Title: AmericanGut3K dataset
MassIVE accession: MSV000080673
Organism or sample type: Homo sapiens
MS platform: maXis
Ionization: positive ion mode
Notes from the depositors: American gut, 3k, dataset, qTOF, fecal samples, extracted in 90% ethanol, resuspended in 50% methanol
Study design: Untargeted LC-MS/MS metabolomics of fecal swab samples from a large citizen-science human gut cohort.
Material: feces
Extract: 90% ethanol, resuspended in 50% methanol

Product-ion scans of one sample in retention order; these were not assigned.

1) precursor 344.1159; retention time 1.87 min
[99.9935, 11; 161.0524, 8; 173.0758, 12; 174.0136, 19; 175.0373, 11; 177.0314, 6; 178.0588, 9; 179.0211, 10; 181.0893, 22; 194.0376, 9; 196.0575, 8; 203.0123, 8; 205.0539, 6; 205.0877, 16; 205.1721, 11; 206.1408, 10; 207.0955, 14; 208.0131, 8; 214.8616, 6; 222.0310, 7; 225.0638, 23; 237.0589, 100; 238.0604, 30; 239.0513, 14; 239.1407, 7; 263.1410, 14; 297.0759, 7; 300.0269, 7; 314.1066, 11; 319.8554, 8; 324.1695, 8; 326.0695, 6; 326.1048, 38; 328.1074, 11; 331.1514, 10; 344.1111, 14]

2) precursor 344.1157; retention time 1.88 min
[102.0387, 7; 147.0258, 6; 161.0630, 5; 162.0177, 6; 169.0590, 6; 175.0618, 8; 176.0847, 7; 179.0140, 12; 181.0857, 8; 182.1020, 7; 191.0738, 6; 193.0280, 14; 194.0373, 11; 205.0254, 7; 206.0699, 6; 207.0116, 11; 207.0987, 15; 221.0996, 9; 222.0320, 9; 222.9398, 7; 225.0618, 7; 237.0060, 5; 237.0574, 100; 238.0543, 17; 239.0677, 11; 269.1348, 8; 284.0602, 6; 303.0495, 5; 309.0757, 6; 314.1153, 5; 315.0953, 6; 315.1394, 6; 316.8962, 6; 324.9351, 5; 326.1095, 26; 344.1158, 12]

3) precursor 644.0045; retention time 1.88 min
[173.0294, 7; 244.9148, 9; 268.9265, 8; 277.0974, 6; 312.8594, 6; 357.9743, 11; 383.7717, 8; 393.9050, 7; 394.9738, 6; 406.0407, 6; 458.9017, 7; 467.0652, 7; 474.1875, 8; 495.9661, 9; 500.2209, 7; 503.5727, 8; 505.0096, 8; 515.1102, 6; 563.0163, 10; 571.0372, 7; 573.7034, 5; 589.2976, 9; 620.9916, 6; 624.6801, 5; 626.2549, 6; 633.7587, 6; 641.0123, 12; 641.0846, 8; 644.0120, 100]

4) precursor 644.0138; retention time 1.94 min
[192.8902, 6; 263.0575, 6; 306.9290, 5; 308.0136, 5; 313.2000, 5; 344.8415, 4; 373.0081, 5; 384.9802, 6; 398.8187, 4; 409.7914, 7; 413.3817, 8; 435.9818, 5; 491.8234, 5; 538.8983, 5; 541.0167, 4; 564.8389, 9; 568.1900, 7; 580.9735, 6; 586.1016, 4; 589.1272, 6; 602.0018, 5; 624.0871, 5; 638.9821, 6; 640.9861, 10; 644.0114, 100]

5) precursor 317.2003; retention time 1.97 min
[87.0444, 100; 88.0482, 5; 89.0394, 5; 89.0590, 4; 97.0673, 3; 102.0920, 3; 113.0588, 4; 116.0797, 4; 130.1178, 3; 131.0682, 22; 133.0853, 5; 139.0731, 3; 155.0682, 3; 157.0869, 15; 171.0555, 4; 175.0656, 3; 175.0972, 93; 177.1129, 7; 190.9757, 3; 194.0954, 3; 195.1300, 6; 201.0992, 4; 203.0359, 3; 219.0005, 4; 219.1185, 8; 219.2083, 6; 245.1436, 7; 263.0427, 4; 263.1481, 99; 264.1488, 10; 265.1526, 3; 281.0899, 4; 281.1575, 11; 293.0914, 3; 298.1821, 8; 300.8828, 3]

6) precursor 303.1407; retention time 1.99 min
[167.0395, 5; 212.8690, 8; 220.8832, 6; 249.0220, 10; 263.8967, 10; 265.9964, 11; 266.0921, 8; 279.0125, 6; 282.8835, 7; 301.0126, 9; 303.1414, 100]

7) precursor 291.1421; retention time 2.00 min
[133.0871, 6; 163.0387, 7; 167.0052, 5; 218.1211, 4; 244.9571, 4; 248.1039, 8; 259.1154, 45; 260.1106, 4; 267.0673, 6; 268.0514, 4; 291.1417, 100]

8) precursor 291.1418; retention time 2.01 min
[81.0712, 6; 146.0824, 5; 202.0223, 7; 207.0558, 3; 218.9836, 6; 228.2071, 5; 230.9059, 3; 231.0372, 6; 232.9313, 5; 235.0778, 4; 256.9389, 4; 259.1177, 43; 260.1206, 9; 266.9093, 5; 272.1095, 5; 275.1087, 4; 275.2564, 3; 284.9796, 3; 291.1419, 100]

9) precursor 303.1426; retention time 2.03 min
[98.9760, 7; 109.1020, 11; 118.0631, 6; 137.0059, 5; 178.9817, 9; 205.0544, 6; 217.1080, 8; 225.1004, 4; 237.0167, 6; 240.8893, 7; 260.9987, 8; 261.1107, 7; 273.0466, 7; 279.0266, 8; 283.1705, 5; 299.3230, 5; 303.1413, 100]

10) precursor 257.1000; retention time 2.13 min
[84.9619, 1; 114.0893, 2; 117.0667, 1; 122.0613, 5; 133.0823, 1; 138.0328, 2; 177.1146, 2; 196.0982, 2; 197.1004, 1; 227.9778, 1; 235.0462, 2; 236.9115, 2; 239.0837, 1; 239.1511, 3; 257.0999, 100]

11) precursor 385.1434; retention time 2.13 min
[127.0775, 10; 134.0580, 10; 158.0297, 11; 163.0188, 11; 166.0657, 11; 172.0446, 16; 178.0556, 11; 181.0844, 43; 182.0882, 10; 191.0154, 9; 191.0688, 14; 191.0938, 17; 192.0637, 13; 194.0391, 55; 195.0340, 9; 204.0248, 17; 206.0177, 8; 206.0789, 11; 209.1108, 10; 213.1480, 9; 222.1113, 17; 225.0622, 10; 227.0802, 12; 232.8891, 9; 237.0606, 100; 238.0613, 21; 239.0816, 14; 244.1203, 11; 295.0918, 9; 314.1074, 75; 315.1088, 12; 316.1180, 13; 326.1098, 67; 352.7934, 9; 369.1212, 9; 385.1478, 60]

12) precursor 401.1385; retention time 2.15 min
[83.0834, 6; 95.0875, 6; 104.9893, 8; 133.0878, 15; 133.9670, 12; 144.0602, 11; 145.0310, 7; 145.0650, 9; 161.0679, 8; 177.0870, 9; 177.1201, 7; 191.0489, 8; 191.0730, 49; 192.0801, 15; 193.0858, 13; 206.0957, 56; 207.1052, 36; 208.1106, 6; 222.0374, 7; 222.1095, 13; 234.0891, 8; 237.0574, 8; 265.1332, 100; 266.1419, 22; 267.1435, 6; 277.1125, 7; 300.9464, 8; 326.0658, 7; 333.1476, 11; 340.0136, 7; 361.2709, 6; 369.9963, 8; 379.0064, 7; 379.1061, 10; 399.1713, 9; 399.2591, 11]

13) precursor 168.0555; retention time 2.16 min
[84.9601, 15; 100.9747, 2; 113.0351, 11; 114.9677, 3; 123.0450, 4; 125.9856, 4; 126.0442, 10; 133.0206, 7; 139.0536, 20; 144.9625, 2; 148.0588, 7; 150.0523, 4; 151.1014, 4; 151.9896, 3; 155.0488, 4; 162.0019, 3; 163.0230, 4; 168.0545, 100]

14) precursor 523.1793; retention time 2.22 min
[170.9663, 47; 181.0004, 30; 217.1113, 44; 231.0316, 30; 265.0300, 47; 268.8835, 39; 288.0729, 67; 297.1442, 28; 298.0615, 47; 300.1774, 46; 313.0371, 65; 348.8661, 42; 367.8507, 51; 401.0885, 37; 427.1054, 42; 436.0699, 42; 436.1704, 33; 444.9999, 40; 459.0029, 100; 461.0693, 28; 465.2513, 40; 485.7451, 44; 487.2168, 60; 496.0292, 33; 507.1490, 30; 521.1489, 37]

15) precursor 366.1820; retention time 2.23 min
[80.0611, 6; 111.0020, 3; 147.0690, 4; 174.0766, 5; 225.0609, 5; 233.0711, 4; 256.0187, 7; 303.0338, 3; 307.1295, 4; 322.1186, 4; 325.0483, 2; 334.9069, 6; 347.1204, 11; 347.1703, 100; 348.1302, 3; 348.1712, 24; 363.0494, 5; 366.1809, 29]

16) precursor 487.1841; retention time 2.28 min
[87.0441, 4; 105.0710, 5; 143.0864, 5; 145.0842, 5; 155.0573, 5; 164.0302, 5; 175.8975, 3; 189.0446, 3; 269.0467, 5; 301.0637, 4; 321.1183, 4; 324.1198, 3; 351.2074, 4; 355.2336, 4; 365.1447, 4; 380.2358, 4; 384.2146, 5; 385.2355, 4; 393.2105, 100; 394.2084, 8; 396.2626, 4; 407.1764, 4; 409.1747, 6; 410.1728, 6; 412.8919, 4; 423.2156, 16; 423.9847, 6; 424.1489, 4; 424.1888, 6; 444.2491, 4; 444.8610, 3; 450.2478, 4; 465.5378, 3; 484.2411, 5; 485.3508, 5; 487.1819, 39]

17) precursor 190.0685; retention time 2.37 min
[117.1085, 4; 125.0400, 4; 126.0432, 2; 127.1129, 2; 129.0904, 2; 133.0343, 3; 139.0533, 10; 146.0589, 3; 146.9531, 3; 148.0574, 3; 150.9952, 3; 152.0365, 3; 155.0519, 3; 161.0647, 26; 173.0973, 2; 190.0682, 100]

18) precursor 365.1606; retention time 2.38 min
[305.1570, 13; 306.1612, 2; 363.1628, 100]

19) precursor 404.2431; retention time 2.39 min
[87.0442, 100; 89.0608, 17; 95.0478, 12; 129.0513, 9; 131.0725, 23; 133.0884, 64; 134.0905, 18; 169.0839, 7; 171.1058, 12; 173.0795, 8; 175.0979, 35; 177.0976, 8; 191.0926, 11; 201.1137, 8; 206.9721, 13; 219.1283, 18; 221.1413, 9; 234.8461, 9; 245.1276, 15; 252.8925, 11; 258.1469, 8; 263.1458, 13; 289.1797, 8; 290.1030, 11; 333.1936, 12; 335.2182, 11; 343.1635, 8; 351.1982, 75; 352.2070, 19; 363.9375, 9; 367.1941, 17; 369.2095, 9; 385.2058, 16; 386.2391, 12; 388.2394, 9; 404.2454, 57]

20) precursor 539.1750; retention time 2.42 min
[91.0538, 2; 117.0555, 3; 124.9992, 7; 133.0844, 2; 134.1046, 3; 142.9431, 3; 149.0134, 2; 191.0953, 3; 226.9866, 2; 227.1045, 4; 229.0732, 2; 239.0987, 3; 249.0316, 3; 273.8343, 3; 283.0919, 3; 283.1304, 2; 310.1261, 3; 327.1353, 4; 371.2365, 4; 383.0677, 3; 391.2135, 2; 411.2078, 3; 419.2278, 9; 420.2252, 2; 430.2575, 3; 437.1998, 2; 437.2381, 14; 438.2395, 8; 439.2011, 3; 453.1063, 2; 481.0437, 3; 495.4030, 2; 523.2448, 5; 536.1366, 3; 537.1653, 2; 539.1749, 100]

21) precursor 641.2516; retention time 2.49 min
[89.0606, 18; 116.0293, 2; 131.0695, 1; 133.0858, 22; 134.0881, 4; 156.0116, 13; 157.0139, 2; 177.1132, 10; 178.1118, 2; 211.0898, 1; 221.1397, 3; 265.1760, 1; 271.0331, 13; 272.0363, 1; 273.0222, 2; 283.1740, 2; 327.2034, 2; 353.2130, 2; 371.2277, 100; 372.2313, 21; 373.2355, 4]

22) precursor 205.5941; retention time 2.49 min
[95.0853, 4; 97.9422, 8; 108.0433, 6; 119.0002, 4; 121.1056, 5; 126.0492, 13; 139.0535, 21; 145.0161, 22; 148.0569, 11; 156.0219, 6; 160.9738, 4; 161.0661, 94; 162.0707, 6; 163.0273, 33; 169.9560, 5; 179.0227, 5; 181.0239, 6; 182.0095, 8; 183.0796, 100; 184.0630, 5; 184.0826, 14; 189.0455, 28; 191.0121, 5; 194.0185, 7; 196.1007, 9; 198.9893, 5]

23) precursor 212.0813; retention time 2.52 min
[81.0675, 3; 110.8907, 6; 118.0674, 8; 126.0504, 4; 133.0127, 3; 139.0504, 13; 144.9304, 4; 145.0176, 3; 146.0378, 2; 148.0536, 5; 152.0578, 4; 154.9427, 5; 161.0670, 26; 163.0603, 3; 166.0399, 4; 174.0730, 7; 174.9930, 3; 178.9993, 4; 183.0797, 30; 189.0435, 4; 193.1159, 4; 195.1250, 3; 203.0595, 2; 205.0101, 7; 212.0822, 100]

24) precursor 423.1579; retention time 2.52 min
[124.9936, 2; 145.0172, 4; 156.0176, 3; 163.0368, 2; 181.0373, 2; 189.0453, 3; 207.0238, 2; 207.0635, 2; 221.0698, 3; 224.9559, 2; 233.0681, 2; 251.0775, 11; 259.0782, 2; 265.0947, 2; 269.0925, 3; 271.0858, 2; 277.0937, 3; 291.1077, 4; 305.1512, 3; 317.0945, 2; 319.1272, 3; 321.1187, 5; 325.1399, 2; 332.9959, 2; 336.0818, 3; 357.0528, 3; 359.2274, 3; 363.1659, 19; 364.1596, 2; 381.1178, 4; 389.0188, 2; 402.9372, 3; 404.8074, 2; 420.4669, 3; 421.1675, 100; 423.1596, 81]

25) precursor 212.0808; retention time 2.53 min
[114.9724, 12; 131.0015, 9; 133.1045, 8; 139.0548, 11; 147.0853, 18; 148.0575, 22; 151.0246, 17; 158.9253, 8; 161.0652, 25; 164.9971, 7; 172.0941, 9; 174.0702, 11; 182.0675, 12; 183.0797, 60; 190.0830, 18; 195.0937, 6; 195.1196, 21; 195.1684, 8; 197.0297, 9; 197.2043, 6; 212.0804, 100]

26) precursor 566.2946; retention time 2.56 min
[89.0611, 7; 107.0835, 7; 122.1061, 5; 133.0853, 27; 135.0208, 30; 153.0300, 12; 166.0583, 7; 177.1007, 6; 179.0494, 7; 193.0321, 6; 203.0921, 6; 215.0697, 6; 229.0804, 7; 233.0638, 6; 239.1523, 6; 253.0639, 10; 258.0857, 9; 302.0154, 5; 345.0750, 6; 371.1467, 7; 389.2213, 7; 417.1520, 5; 427.1192, 6; 437.2363, 7; 445.0126, 6; 465.0288, 7; 471.1324, 5; 473.2529, 8; 481.2625, 12; 487.2657, 7; 549.2635, 100; 550.2167, 6; 550.2858, 8; 551.2752, 12; 563.3048, 6; 564.2604, 6]

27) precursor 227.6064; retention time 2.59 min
[89.0593, 5; 115.0049, 4; 139.0529, 16; 145.0161, 14; 148.0550, 8; 160.0569, 7; 161.0644, 39; 163.0274, 35; 174.0730, 9; 177.0414, 6; 181.0396, 11; 183.0792, 50; 189.0425, 24; 190.0490, 4; 205.0925, 100; 207.0536, 47; 208.0580, 5; 221.0669, 4; 225.0646, 6]

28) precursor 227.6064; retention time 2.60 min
[89.0600, 5; 109.8897, 7; 117.0403, 8; 126.0453, 14; 129.0507, 4; 139.0516, 19; 145.0177, 22; 148.0590, 12; 149.0800, 4; 152.0617, 8; 160.0583, 4; 161.0650, 60; 163.0288, 28; 164.8979, 6; 174.0730, 11; 181.0364, 13; 183.0560, 7; 183.0776, 51; 189.0150, 4; 189.0453, 35; 196.0856, 4; 199.9156, 4; 205.0929, 100; 207.0242, 4; 207.0550, 55; 208.1438, 4; 215.0618, 5; 216.1579, 5; 225.0697, 8]

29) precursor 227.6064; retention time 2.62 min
[87.0469, 6; 100.9940, 6; 117.0431, 8; 124.9552, 4; 126.0445, 11; 139.0530, 16; 143.0010, 5; 145.0188, 32; 148.0566, 14; 149.0277, 7; 152.0584, 5; 161.0652, 56; 162.0256, 7; 163.0304, 27; 167.8058, 9; 174.0733, 14; 177.0427, 4; 181.0410, 17; 183.0779, 41; 186.9521, 4; 189.0438, 32; 199.9616, 5; 205.0911, 100; 206.1016, 7; 207.0541, 41; 215.1465, 5]

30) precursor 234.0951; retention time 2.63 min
[113.0435, 6; 115.0063, 5; 133.0180, 5; 134.9747, 3; 139.0509, 6; 145.0145, 3; 146.0445, 8; 151.0254, 4; 152.0599, 5; 155.0497, 10; 161.0664, 35; 168.0584, 9; 174.0027, 5; 174.0752, 22; 176.9838, 2; 178.9999, 13; 181.0044, 3; 182.0612, 8; 183.0787, 18; 189.0471, 4; 190.0639, 6; 195.0187, 4; 203.0661, 7; 205.0935, 12; 207.0564, 5; 234.0927, 100]

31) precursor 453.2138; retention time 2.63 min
[393.2093, 12; 394.2138, 2; 451.2150, 100; 453.2156, 9]

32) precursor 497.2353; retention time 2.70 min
[363.1613, 1; 407.1857, 1; 437.2356, 3; 495.2414, 100; 497.2372, 53]

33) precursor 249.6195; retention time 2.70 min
[119.0020, 3; 124.9906, 3; 139.0506, 12; 143.0025, 3; 145.0168, 9; 148.0561, 4; 150.8927, 3; 152.0616, 3; 161.0650, 24; 163.0293, 21; 174.0771, 6; 181.0376, 7; 183.0781, 12; 189.0436, 14; 196.0908, 7; 205.0916, 27; 207.0548, 48; 207.0886, 3; 215.0606, 5; 218.0982, 3; 225.0635, 13; 227.1051, 100; 231.0511, 3; 233.0703, 28]

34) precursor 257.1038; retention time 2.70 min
[89.0616, 29; 95.0109, 16; 102.0668, 13; 132.0896, 10; 133.1021, 11; 138.0355, 33; 146.0418, 13; 147.0373, 83; 151.0061, 13; 155.0574, 15; 159.0473, 15; 160.0478, 14; 161.0702, 19; 162.9999, 13; 174.0749, 31; 179.0018, 33; 179.1088, 12; 181.0605, 30; 182.0587, 51; 183.0839, 16; 187.1425, 10; 202.1030, 20; 203.0793, 13; 204.0591, 13; 205.0748, 12; 213.0770, 20; 223.0298, 11; 226.0848, 19; 227.1035, 17; 239.1225, 12; 239.1546, 10; 247.0990, 17; 249.0432, 36; 250.9386, 13; 251.0755, 17; 257.1039, 100]

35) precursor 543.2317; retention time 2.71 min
[86.0975, 4; 87.0438, 3; 145.0184, 7; 163.0283, 5; 189.0454, 14; 190.0500, 3; 207.0541, 16; 233.0640, 8; 249.0714, 3; 251.0845, 17; 277.0998, 10; 278.1075, 3; 288.0632, 3; 326.1253, 4; 347.1423, 3; 354.4312, 4; 357.2358, 3; 362.8474, 3; 409.1836, 3; 469.2040, 4; 481.2728, 7; 492.1700, 3; 496.0865, 3; 496.1294, 3; 497.2260, 100; 498.0777, 3; 498.2287, 33; 499.2348, 7; 507.9946, 3; 515.1839, 3; 523.0652, 3; 523.2674, 14; 540.2682, 3; 541.2039, 3; 541.2855, 46; 543.2282, 5]

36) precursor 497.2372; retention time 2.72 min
[437.2368, 9; 438.2380, 2; 495.2415, 100; 497.2404, 11]

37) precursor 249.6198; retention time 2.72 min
[94.0266, 4; 100.9848, 4; 124.0541, 4; 132.0472, 4; 139.0514, 13; 144.0901, 3; 145.0176, 13; 148.0599, 5; 149.0287, 4; 159.0373, 5; 161.0124, 4; 161.0643, 25; 163.0294, 40; 167.9763, 5; 174.0706, 11; 181.0390, 7; 183.0799, 43; 187.0853, 3; 189.0441, 20; 196.0886, 10; 197.0946, 5; 201.0435, 3; 205.0315, 3; 205.0901, 36; 206.0950, 4; 207.0545, 46; 218.0986, 12; 226.0777, 3; 226.8506, 5; 227.1035, 100; 227.2428, 3; 228.1037, 4; 233.0696, 25; 248.1132, 7]

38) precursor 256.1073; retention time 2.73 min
[89.0523, 6; 95.0469, 6; 133.0855, 5; 135.1197, 5; 138.0354, 9; 145.0186, 8; 146.0434, 8; 147.0366, 8; 152.0612, 5; 155.0502, 10; 159.0859, 7; 160.0137, 7; 160.9917, 12; 161.0667, 20; 163.0280, 8; 168.0529, 7; 174.0726, 11; 179.0004, 6; 186.9181, 8; 189.0444, 5; 190.0669, 13; 190.0840, 10; 195.1203, 6; 207.0276, 5; 207.0599, 6; 210.9533, 5; 218.1040, 6; 222.0145, 5; 225.0636, 5; 227.1040, 12; 231.0426, 6; 237.1471, 6; 239.1455, 6; 247.0844, 5; 250.9691, 5; 256.1048, 100]

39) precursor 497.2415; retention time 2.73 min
[437.2354, 11; 438.2401, 2; 495.2414, 100; 497.2426, 7]

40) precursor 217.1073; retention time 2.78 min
[83.0520, 9; 89.0622, 13; 101.0597, 25; 101.0788, 5; 111.0483, 23; 155.0705, 7; 173.0818, 56; 198.1230, 12; 199.0938, 7; 217.1103, 100]
